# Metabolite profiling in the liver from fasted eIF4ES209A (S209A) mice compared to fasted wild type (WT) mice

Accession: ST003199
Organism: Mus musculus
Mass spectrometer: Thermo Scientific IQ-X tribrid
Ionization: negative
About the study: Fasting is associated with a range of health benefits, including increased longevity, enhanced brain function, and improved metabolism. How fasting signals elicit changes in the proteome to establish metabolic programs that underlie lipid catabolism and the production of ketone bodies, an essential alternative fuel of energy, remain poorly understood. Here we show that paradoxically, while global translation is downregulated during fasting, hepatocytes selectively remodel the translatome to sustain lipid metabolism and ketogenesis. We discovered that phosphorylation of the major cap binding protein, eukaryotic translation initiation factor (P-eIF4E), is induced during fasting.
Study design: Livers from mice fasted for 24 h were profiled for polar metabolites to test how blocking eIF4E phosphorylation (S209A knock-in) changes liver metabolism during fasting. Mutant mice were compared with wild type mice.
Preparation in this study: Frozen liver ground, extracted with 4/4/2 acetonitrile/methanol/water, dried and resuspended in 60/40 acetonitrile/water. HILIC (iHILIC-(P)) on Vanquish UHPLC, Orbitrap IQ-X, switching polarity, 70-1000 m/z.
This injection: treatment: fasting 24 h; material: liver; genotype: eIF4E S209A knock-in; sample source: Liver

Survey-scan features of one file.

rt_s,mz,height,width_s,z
267,92.025,4.2e4,11,-
267,346.119,3.6e4,9,-
267,272.972,3.5e4,8,-
267,157.013,3.1e4,9,-
267,136.028,3.0e4,9,-
267,250.990,2.8e4,6,-
267,124.998,2.5e4,12,-
267,124.984,2.0e4,11,-
267,164.065,1.9e4,9,-
267,125.000,1.6e4,11,-
267,418.139,1.6e4,11,-
268,147.045,2.3e5,9,1
268,204.088,3.4e4,12,-
268,527.680,2.6e4,18,-
268,516.182,2.5e4,18,-
268,528.688,2.4e4,21,2
268,546.198,2.2e4,9,-
268,282.099,1.9e4,57,-
268,539.680,1.8e4,17,2
268,135.036,1.7e4,9,-
268,165.069,1.5e4,11,-
268,276.016,1.5e4,6,-
270,128.038,8.6e4,14,1
270,195.045,4.6e4,17,-
270,537.665,2.8e4,21,2
270,357.098,2.7e4,9,-
271,128.040,8.0e4,9,1
271,128.041,6.9e4,9,-
271,279.060,3.4e4,8,-
271,128.043,2.4e4,11,-
271,524.657,1.7e4,20,-
271,128.044,1.7e4,8,-
273,126.020,2.0e5,8,1
273,328.045,1.2e5,11,1
273,339.123,5.9e4,9,1
273,475.161,4.3e4,8,-
273,372.105,4.2e4,11,-
273,245.103,4.1e4,12,-
273,176.057,4.1e4,8,-
273,150.017,3.6e4,9,-
273,302.052,3.1e4,9,-
273,227.961,2.0e4,9,-
273,257.078,1.5e4,6,-
274,513.665,2.3e5,20,2
274,101.024,2.0e5,11,-
274,514.672,1.6e5,18,2
274,161.046,1.6e5,9,1
274,525.665,1.3e5,18,2
274,113.025,8.5e4,9,-
274,182.013,8.2e4,8,-
274,236.078,8.1e4,9,-
274,344.036,7.9e4,21,2
274,82.030,5.3e4,11,-
274,196.029,4.3e4,8,1
274,513.161,3.3e4,15,-
274,512.657,2.9e4,17,-
274,253.093,2.8e4,9,-
274,140.986,2.8e4,28,-
274,229.049,2.2e4,8,-
274,525.161,2.1e4,20,-
274,393.085,2.1e4,9,-
274,159.030,1.9e4,11,-
274,391.136,1.8e4,8,-
274,135.066,1.7e4,9,-
276,122.976,2.1e5,26,-
276,501.665,1.0e5,18,2
276,219.021,9.4e4,9,-
276,218.013,7.8e4,8,-
276,253.050,5.3e4,8,-
276,230.115,5.3e4,8,-
276,166.018,3.6e4,9,-
276,152.002,3.6e4,9,-
276,383.146,2.8e4,8,-
276,236.024,2.7e4,11,-
276,172.062,2.7e4,8,-
276,192.991,2.6e4,11,-
276,382.551,2.3e4,22,2
276,154.051,1.8e4,11,-
276,317.126,1.7e4,11,-
277,123.902,1.3e5,26,-
277,189.088,1.0e5,11,1
277,262.093,8.6e4,8,-
277,132.868,4.3e4,11,-
277,176.002,3.3e4,9,-
277,134.865,2.6e4,11,-
277,144.067,2.5e4,9,-
277,248.035,2.4e4,11,-
277,137.024,2.3e4,9,-
277,425.111,2.1e4,9,-
277,346.133,1.7e4,17,-
277,315.023,1.6e4,18,-
277,234.697,1.6e4,17,-
277,136.863,1.4e4,8,-
279,322.115,6.3e4,11,1
279,500.658,5.6e4,17,2
279,125.900,5.5e4,25,-
279,173.082,3.2e4,9,-
279,214.833,2.7e4,23,-
279,212.835,2.4e4,23,-
279,343.082,1.6e4,9,-
